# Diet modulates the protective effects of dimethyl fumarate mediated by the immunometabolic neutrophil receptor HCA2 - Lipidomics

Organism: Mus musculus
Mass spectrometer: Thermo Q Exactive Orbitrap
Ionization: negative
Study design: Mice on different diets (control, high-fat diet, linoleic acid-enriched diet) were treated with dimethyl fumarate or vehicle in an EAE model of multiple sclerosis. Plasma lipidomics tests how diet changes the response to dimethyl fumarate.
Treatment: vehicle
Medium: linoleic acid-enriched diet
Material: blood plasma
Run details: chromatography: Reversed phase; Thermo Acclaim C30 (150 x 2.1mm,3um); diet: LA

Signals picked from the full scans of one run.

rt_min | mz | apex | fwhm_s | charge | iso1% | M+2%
6.91 | 1532.831 | 1.7e5 | 11 | 1 | 83 | -
6.91 | 913.469 | 1.6e5 | 11 | - | - | -
6.91 | 446.376 | 1.5e5 | 13 | - | - | -
6.91 | 845.482 | 1.5e5 | 10 | - | - | -
6.91 | 1464.062 | 1.5e5 | 11 | - | - | -
6.91 | 981.456 | 1.2e5 | 13 | - | - | -
6.91 | 660.462 | 1.2e5 | 13 | - | - | -
6.91 | 804.510 | 1.2e5 | 19 | - | - | -
6.91 | 522.392 | 1.1e5 | 10 | - | - | -
6.91 | 692.452 | 1.1e5 | 10 | - | - | -
6.91 | 1600.035 | 1.1e5 | 11 | - | - | -
6.91 | 1094.478 | 1.1e5 | 8 | - | - | -
6.91 | 1719.915 | 1.0e5 | 10 | 1 | 74 | -
6.91 | 940.483 | 1.0e5 | 19 | 1 | 62 | -
6.91 | 872.497 | 9.5e4 | 22 | - | - | -
6.91 | 818.499 | 8.8e4 | 16 | - | - | -
6.91 | 831.546 | 8.6e4 | 11 | - | - | -
6.97 | 1516.836 | 8.1e5 | 11 | 1 | 75 | 31
6.97 | 604.461 | 5.7e5 | 14 | 1 | 40 | -
6.97 | 1289.758 | 4.1e5 | 14 | - | - | -
6.97 | 1397.032 | 3.4e5 | 11 | 1 | 70 | -
6.97 | 1534.007 | 2.4e5 | 11 | - | - | -
6.97 | 1036.504 | 1.7e5 | 9 | - | - | -
6.97 | 866.556 | 1.3e5 | 15 | 1 | 52 | -
6.97 | 1008.469 | 1.0e5 | 19 | - | - | -
6.97 | 844.522 | 6.5e4 | 13 | - | - | -
7.01 | 832.538 | 1.1e6 | 11 | 1 | 56 | -
7.01 | 858.473 | 9.5e5 | 17 | 1 | 32 | 10
7.01 | 926.460 | 5.7e5 | 14 | 1 | 42 | -
7.01 | 816.540 | 4.0e5 | 17 | 1 | 46 | -
7.01 | 994.447 | 3.4e5 | 17 | 1 | 46 | -
7.01 | 1189.756 | 3.3e5 | 14 | 1 | 85 | -
7.01 | 900.527 | 3.0e5 | 14 | - | - | -
7.01 | 1465.020 | 3.0e5 | 11 | - | - | -
7.01 | 806.496 | 2.9e5 | 11 | 1 | 51 | -
7.01 | 968.513 | 2.5e5 | 8 | - | - | -
7.01 | 652.456 | 2.2e5 | 17 | - | - | -
7.01 | 792.539 | 2.1e5 | 26 | 1 | 67 | -
7.01 | 1062.434 | 2.0e5 | 14 | - | - | -
7.01 | 1130.420 | 1.4e5 | 20 | - | - | -
7.01 | 718.468 | 1.2e5 | 11 | - | - | -
7.01 | 848.605 | 1.0e5 | 16 | 1 | 48 | -
7.01 | 916.432 | 9.0e4 | 13 | - | - | -
7.04 | 1191.770 | 1.0e6 | 17 | 1 | 71 | 27
7.04 | 969.610 | 8.3e5 | 11 | 1 | 62 | -
7.04 | 1506.753 | 7.2e5 | 13 | 1 | 73 | -
7.04 | 2048.273 | 4.9e5 | 8 | 1 | 120 | -
7.04 | 1254.766 | 4.2e5 | 11 | - | - | -
7.04 | 481.426 | 4.1e5 | 34 | - | - | -
7.04 | 736.519 | 2.7e5 | 19 | 1 | 51 | -
7.04 | 1405.272 | 2.6e5 | 8 | - | - | -
7.04 | 718.548 | 2.6e5 | 11 | - | - | -
7.04 | 838.539 | 2.5e5 | 13 | - | - | -
7.04 | 1399.991 | 2.4e5 | 13 | 1 | 110 | -
7.04 | 768.482 | 2.4e5 | 13 | - | - | -
7.04 | 1467.982 | 2.3e5 | 11 | 1 | 91 | -
7.04 | 1486.957 | 2.1e5 | 11 | - | - | -
7.04 | 1305.697 | 1.8e5 | 11 | - | - | -
7.04 | 1574.740 | 1.8e5 | 11 | - | - | -
7.04 | 1535.972 | 1.7e5 | 11 | - | - | -
7.04 | 1412.789 | 1.7e5 | 11 | - | - | -
7.04 | 1237.773 | 1.4e5 | 11 | - | - | -
7.04 | 924.476 | 1.4e5 | 23 | 1 | 55 | -
7.04 | 663.423 | 1.2e5 | 13 | - | - | -
7.04 | 756.518 | 1.1e5 | 25 | - | - | -
7.04 | 712.469 | 1.1e5 | 13 | - | - | -
7.04 | 961.605 | 9.8e4 | 11 | - | - | -
7.04 | 871.590 | 9.4e4 | 19 | - | - | -
7.04 | 1577.059 | 8.1e4 | 11 | - | - | -
7.04 | 378.153 | 6.7e4 | 38 | - | - | -
7.04 | 848.447 | 5.6e4 | 11 | - | - | -
7.04 | 1778.019 | 5.3e4 | 17 | - | - | -
7.09 | 749.546 | 5.7e5 | 8 | 1 | 56 | 12
7.09 | 966.547 | 4.1e5 | 16 | 1 | 53 | -
7.09 | 1491.034 | 2.9e5 | 12 | 1 | 77 | -
7.09 | 1034.535 | 2.2e5 | 13 | 1 | 46 | -
7.09 | 689.524 | 1.9e5 | 14 | - | - | -
7.09 | 1052.508 | 1.0e5 | 20 | - | - | -
7.09 | 782.534 | 8.4e4 | 14 | - | - | -
7.09 | 542.479 | 7.6e4 | 11 | - | - | -
7.09 | 1509.762 | 7.0e4 | 11 | - | - | -
7.09 | 778.499 | 6.4e4 | 19 | - | - | -
7.09 | 531.442 | 4.7e4 | 27 | - | - | -
7.15 | 949.512 | 5.6e5 | 15 | - | - | -
7.15 | 1017.501 | 3.0e5 | 15 | 1 | 47 | -
7.15 | 1423.047 | 2.8e5 | 12 | 1 | 91 | -
7.15 | 1449.061 | 2.5e5 | 12 | 1 | 86 | -
7.15 | 1517.050 | 2.3e5 | 12 | - | - | -
7.15 | 1354.783 | 2.1e5 | 12 | - | - | -
7.15 | 748.556 | 1.9e5 | 18 | - | - | -
7.15 | 1586.041 | 1.4e5 | 12 | - | - | -
7.15 | 789.576 | 1.2e5 | 12 | - | - | -
7.15 | 712.537 | 1.1e5 | 12 | - | - | -
7.15 | 686.476 | 8.8e4 | 12 | - | - | -
7.15 | 1086.490 | 8.6e4 | 15 | - | - | -
7.19 | 1167.701 | 1.1e6 | 12 | 1 | 67 | 26
7.19 | 816.501 | 8.7e5 | 18 | 1 | 43 | -
7.19 | 884.489 | 5.1e5 | 18 | 1 | 40 | -
7.19 | 794.498 | 4.0e5 | 20 | - | - | -
7.19 | 916.533 | 3.7e5 | 25 | 1 | 61 | -
